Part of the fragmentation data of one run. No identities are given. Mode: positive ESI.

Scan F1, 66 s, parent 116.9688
ms2:
  75.024: 53
  92.946: 56
  116.966: 100

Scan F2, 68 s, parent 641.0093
ms2:
  265.959: 86
  285.038: 74
  311.957: 95
  393.840: 40
  424.247: 74
  481.822: 58
  497.703: 74
  532.463: 63
  535.946: 37
  536.629: 47
  549.795: 63
  555.023: 42
  579.840: 37
  596.811: 67
  596.868: 37
  602.035: 100
  602.088: 44
  613.714: 74
  633.739: 47

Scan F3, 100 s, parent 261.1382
ms2:
  86.098: 61
  120.998: 32
  130.050: 42
  132.100: 51
  140.032: 30
  191.053: 30
  193.090: 32
  200.924: 30
  219.945: 37
  235.067: 28
  244.118: 100

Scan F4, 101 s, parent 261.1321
ms2:
  86.094: 11
  132.099: 2
  143.053: 4
  198.113: 3
  198.133: 4
  200.931: 3
  220.994: 3
  221.870: 3
  238.874: 3
  244.123: 2
  261.130: 100

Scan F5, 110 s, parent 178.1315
ms2:
  119.048: 100
  131.937: 21
  137.965: 37
  148.975: 19
  159.971: 25
  161.001: 24

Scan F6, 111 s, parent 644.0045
ms2:
  260.837: 6
  426.128: 7
  473.772: 4
  475.527: 6
  477.806: 4
  493.039: 4
  500.663: 4
  522.808: 9
  531.831: 4
  532.125: 7
  533.472: 8
  540.504: 6
  555.204: 7
  562.972: 4
  564.372: 8
  569.628: 4
  590.516: 7
  594.975: 8
  603.092: 6
  607.860: 4
  621.852: 4
  641.021: 18
  644.007: 100

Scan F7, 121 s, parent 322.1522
ms2:
  117.998: 25
  209.942: 23
  234.880: 17
  239.890: 27
  258.987: 24
  264.879: 15
  277.089: 37
  282.866: 12
  303.144: 100
  305.147: 14
  310.895: 13
  317.362: 28

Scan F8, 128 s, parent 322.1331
ms2:
  117.070: 8
  123.114: 11
  132.101: 9
  171.135: 9
  210.098: 7
  216.085: 10
  233.069: 8
  246.867: 7
  251.214: 11
  254.024: 15
  255.907: 11
  272.990: 12
  303.145: 13
  307.908: 10
  317.122: 7
  319.128: 11
  320.141: 100
  320.221: 10
  322.130: 22

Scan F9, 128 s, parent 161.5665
ms2:
  82.981: 38
  100.989: 38
  104.032: 51
  113.038: 36
  126.042: 73
  139.052: 100
  139.983: 51
  140.049: 38
  145.017: 63

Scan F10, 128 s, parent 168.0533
ms2:
  84.958: 30
  110.976: 7
  121.078: 9
  127.982: 9
  133.035: 8
  139.050: 10
  145.004: 11
  154.057: 9
  168.053: 100

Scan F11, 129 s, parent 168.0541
ms2:
  84.958: 19
  102.970: 2
  125.061: 5
  125.981: 10
  126.044: 3
  126.989: 2
  135.049: 2
  139.051: 15
  143.996: 6
  144.953: 2
  146.037: 4
  148.057: 6
  152.958: 3
  155.045: 3
  168.055: 100

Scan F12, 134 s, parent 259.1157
ms2:
  171.031: 7
  190.947: 6
  205.090: 5
  212.040: 6
  213.997: 7
  236.920: 9
  236.939: 9
  242.201: 8
  247.130: 9
  259.113: 100

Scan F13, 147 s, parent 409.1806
ms2:
  80.055: 3
  125.071: 5
  140.070: 7
  179.013: 2
  195.957: 4
  195.999: 2
  202.761: 3
  203.061: 3
  207.050: 4
  213.963: 2
  215.055: 4
  223.011: 2
  229.960: 5
  230.995: 3
  235.977: 2
  246.101: 4
  262.027: 5
  303.093: 3
  311.951: 5
  324.941: 3
  334.861: 3
  337.783: 3
  344.999: 2
  349.184: 3
  363.159: 2
  365.979: 3
  370.950: 3
  386.867: 2
  389.020: 3
  392.970: 4
  395.196: 2
  404.337: 2
  407.109: 2
  407.188: 67
  409.185: 100

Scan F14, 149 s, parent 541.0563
ms2:
  108.044: 3
  116.029: 3
  156.012: 40
  271.032: 100
  272.032: 18
  273.033: 6
  274.036: 4

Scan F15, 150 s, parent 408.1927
ms2:
  251.085: 3
  349.138: 4
  349.184: 55
  350.182: 8
  408.192: 100

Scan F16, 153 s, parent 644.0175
ms2:
  91.053: 51
  123.083: 53
  156.170: 49
  287.946: 64
  296.930: 60
  326.012: 69
  374.139: 67
  380.691: 53
  388.203: 51
  394.058: 73
  399.890: 53
  406.691: 49
  428.900: 44
  443.160: 49
  447.140: 51
  495.119: 51
  503.952: 62
  506.068: 58
  526.928: 62
  538.110: 71
  539.264: 49
  543.818: 58
  544.935: 69
  563.698: 78
  565.130: 47
  565.334: 82
  578.850: 84
  584.852: 58
  598.331: 56
  602.046: 64
  602.840: 53
  607.056: 58
  628.971: 67
  640.997: 53
  641.121: 69
  641.249: 100

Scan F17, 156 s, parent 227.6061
ms2:
  79.052: 9
  119.004: 5
  127.000: 4
  139.052: 12
  144.954: 5
  146.019: 5
  148.056: 6
  160.916: 4
  161.064: 14
  163.028: 14
  163.936: 4
  167.013: 5
  167.144: 3
  174.070: 6
  183.077: 19
  186.954: 10
  187.029: 3
  189.044: 13
  190.045: 9
  191.045: 5
  196.087: 3
  202.864: 5
  205.093: 100
  207.054: 25
  220.893: 4
  225.061: 4

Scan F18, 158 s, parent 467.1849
ms2:
  277.084: 3
  349.182: 4
  407.186: 13
  465.193: 100

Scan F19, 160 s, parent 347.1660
ms2:
  153.144: 5
  161.069: 5
  192.940: 6
  217.910: 9
  241.109: 8
  276.940: 6
  283.241: 6
  287.093: 8
  287.118: 11
  301.096: 5
  347.168: 100

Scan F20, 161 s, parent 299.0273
ms2:
  99.986: 10
  105.043: 5
  115.019: 6
  120.043: 10
  131.067: 4
  136.037: 7
  148.048: 6
  167.067: 6
  184.006: 82
  193.111: 7
  200.921: 7
  229.044: 6
  231.060: 5
  239.067: 7
  240.901: 6
  241.029: 5
  247.047: 8
  247.082: 6
  259.013: 4
  297.165: 8
  299.029: 100

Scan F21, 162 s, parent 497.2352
ms2:
  115.957: 2
  148.086: 1
  165.018: 2
  207.117: 2
  255.054: 3
  285.784: 1
  297.953: 2
  308.848: 1
  321.001: 2
  332.903: 1
  356.911: 2
  391.188: 2
  409.026: 2
  412.757: 1
  436.172: 1
  437.169: 2
  439.140: 1
  477.817: 2
  479.245: 2
  494.499: 1
  495.126: 2
  495.186: 2
  495.244: 32
  497.234: 100

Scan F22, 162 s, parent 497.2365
ms2:
  147.121: 3
  192.864: 1
  228.976: 1
  233.086: 2
  268.914: 1
  323.234: 2
  373.681: 1
  377.775: 1
  379.705: 1
  379.902: 1
  383.194: 1
  394.881: 2
  395.106: 1
  398.029: 1
  407.196: 1
  414.168: 1
  414.395: 1
  434.856: 1
  435.905: 1
  449.003: 1
  449.146: 1
  454.809: 1
  459.022: 1
  474.763: 1
  491.838: 2
  494.907: 1
  495.129: 1
  495.241: 33
  497.236: 100

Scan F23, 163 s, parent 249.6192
ms2:
  100.995: 5
  104.037: 6
  139.052: 5
  145.018: 16
  160.058: 7
  161.062: 32
  163.020: 5
  163.074: 5
  168.904: 4
  171.028: 6
  174.071: 16
  183.079: 27
  189.043: 31
  191.062: 6
  195.050: 6
  196.087: 25
  199.060: 10
  205.091: 42
  206.093: 6
  207.051: 21
  215.063: 4
  218.102: 6
  225.065: 7
  225.868: 4
  227.104: 100
  228.107: 7
  233.072: 63
  234.077: 11
  240.112: 7

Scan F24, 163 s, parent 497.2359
ms2:
  437.237: 13
  495.241: 100
  497.237: 27

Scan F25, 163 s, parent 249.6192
ms2:
  89.058: 18
  106.961: 10
  116.988: 20
  117.092: 12
  119.083: 8
  138.126: 9
  139.054: 21
  145.019: 19
  157.018: 8
  161.066: 32
  174.072: 48
  181.041: 7
  187.021: 7
  189.045: 16
  201.028: 12
  205.045: 21
  205.091: 46
  207.052: 9
  218.092: 10
  227.104: 100
  228.966: 10
  231.051: 7
  233.002: 11
  233.051: 9
  242.907: 7

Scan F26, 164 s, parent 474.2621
ms2:
  87.041: 6
  89.059: 56
  90.065: 3
  103.038: 30
  131.070: 5
  133.085: 52
  147.067: 5
  177.111: 36
  178.118: 5
  191.090: 7
  221.140: 10
  265.166: 5
  279.150: 3
  353.208: 5
  371.229: 3
  415.252: 7
  459.280: 100
  460.219: 4
  460.286: 7
  474.262: 6

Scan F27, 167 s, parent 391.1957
ms2:
  143.063: 6
  155.980: 5
  157.100: 4
  171.065: 6
  181.059: 4
  192.076: 5
  234.902: 5
  246.041: 5
  287.955: 4
  301.125: 5
  328.215: 4
  372.027: 6
  377.292: 3
  389.175: 13
  391.193: 100

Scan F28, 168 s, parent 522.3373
ms2:
  87.043: 4
  89.059: 39
  133.085: 40
  177.111: 18
  221.138: 6
  265.165: 3
  459.281: 4
  503.307: 100
  504.310: 22
  505.314: 6
  520.333: 90
  522.342: 5

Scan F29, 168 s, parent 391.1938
ms2:
  156.982: 3
  161.062: 6
  187.976: 5
  191.934: 6
  208.070: 3
  209.931: 6
  230.925: 5
  241.045: 6
  245.082: 6
  279.118: 4
  281.784: 3
  290.107: 6
  298.093: 4
  331.188: 6
  338.998: 4
  350.695: 4
  355.186: 8
  363.003: 4
  372.242: 3
  386.009: 3
  389.179: 12
  391.194: 100

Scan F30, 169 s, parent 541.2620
ms2:
  481.261: 8
  539.268: 100
  541.263: 50

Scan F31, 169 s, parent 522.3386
ms2:
  87.043: 4
  89.059: 40
  133.085: 40
  177.112: 19
  221.137: 5
  265.165: 5
  309.190: 4
  459.278: 3
  503.306: 100
  504.310: 27
  505.309: 3
  520.332: 96
  522.335: 6

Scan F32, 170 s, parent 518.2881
ms2:
  89.058: 44
  103.038: 19
  133.086: 62
  163.094: 3
  177.112: 31
  191.090: 3
  221.137: 4
  235.118: 3
  265.163: 5
  323.171: 4
  459.277: 4
  471.274: 3
  503.305: 100
  504.312: 16
  518.284: 5

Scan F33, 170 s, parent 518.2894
ms2:
  87.044: 12
  89.058: 94
  95.015: 7
  103.037: 65
  131.058: 5
  133.084: 97
  134.084: 5
  147.063: 12
  175.093: 14
  177.111: 78
  191.087: 18
  193.071: 9
  196.873: 7
  221.135: 6
  235.121: 11
  239.152: 7
  242.993: 6
  265.166: 7
  279.164: 12
  283.194: 7
  309.190: 17
  312.748: 9
  323.176: 6
  333.197: 7
  341.168: 7
  367.194: 16
  388.114: 9
  423.133: 6
  435.884: 6
  440.944: 10
  459.293: 16
  503.308: 100
  503.602: 7
  504.307: 29
  505.321: 9
  518.296: 16

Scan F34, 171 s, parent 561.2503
ms2:
  102.055: 7
  103.072: 9
  155.103: 13
  186.095: 11
  188.920: 7
  193.044: 8
  197.062: 7
  219.081: 7
  235.123: 10
  241.847: 8
  247.024: 12
  253.084: 11
  261.006: 10
  277.074: 8
  280.038: 7
  283.113: 8
  292.824: 8
  296.143: 9
  338.940: 8
  354.991: 8
  371.980: 10
  432.505: 12
  435.143: 13
  447.179: 11
  463.704: 11
  471.574: 7
  488.062: 8
  493.903: 9
  500.191: 9
  502.376: 8
  515.228: 10
  520.958: 9
  521.370: 14
  541.239: 7
  559.133: 9
  561.252: 100

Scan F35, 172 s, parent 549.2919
ms2:
  88.047: 14
  89.060: 66
  103.036: 50
  124.082: 12
  125.027: 15
  131.068: 11
  133.087: 100
  134.087: 22
  177.113: 61
  202.053: 14
  204.075: 12
  251.148: 11
  301.052: 14
  311.036: 14
  319.048: 15
  339.207: 15
  355.415: 12
  383.217: 22
  407.927: 12
  417.054: 13
  431.999: 22
  434.856: 20
  436.778: 13
  448.006: 14
  451.008: 12
  478.133: 15
  480.955: 12
  495.239: 48
  516.306: 13
  526.997: 16
  531.266: 27
  532.253: 21
  545.031: 14
  546.079: 12
  547.334: 68
  549.295: 61

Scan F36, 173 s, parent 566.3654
ms2:
  89.059: 29
  133.086: 28
  177.111: 11
  221.137: 3
  547.332: 65
  548.336: 15
  549.337: 5
  564.360: 100
  566.365: 4

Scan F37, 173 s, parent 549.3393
ms2:
  87.043: 9
  89.059: 84
  90.063: 4
  131.070: 5
  133.085: 85
  134.091: 4
  177.112: 53
  178.117: 4
  221.139: 18
  265.165: 11
  309.191: 6
  353.214: 3
  397.247: 4
  415.254: 4
  503.306: 9
  547.333: 100
  549.340: 5

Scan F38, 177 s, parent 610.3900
ms2:
  89.058: 21
  133.085: 21
  177.112: 9
  221.137: 4
  591.361: 39
  592.363: 12
  608.386: 100
  610.391: 5

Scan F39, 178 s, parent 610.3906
ms2:
  89.058: 29
  133.085: 31
  177.113: 9
  221.138: 4
  591.358: 42
  592.362: 10
  608.385: 100
  610.389: 6

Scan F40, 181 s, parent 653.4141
ms2:
  87.043: 16
  89.059: 100
  131.069: 5
  133.085: 99
  134.089: 11
  175.091: 5
  177.111: 33
  179.118: 4
  221.137: 11
  265.165: 8
  309.190: 5
  485.294: 3
  635.384: 98
  636.382: 20
  637.389: 5
  653.413: 85

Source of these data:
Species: Homo sapiens
Instrument: maXis
Study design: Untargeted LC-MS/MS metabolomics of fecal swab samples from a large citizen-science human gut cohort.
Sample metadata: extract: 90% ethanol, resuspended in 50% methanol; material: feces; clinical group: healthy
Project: AmericanGut3K dataset
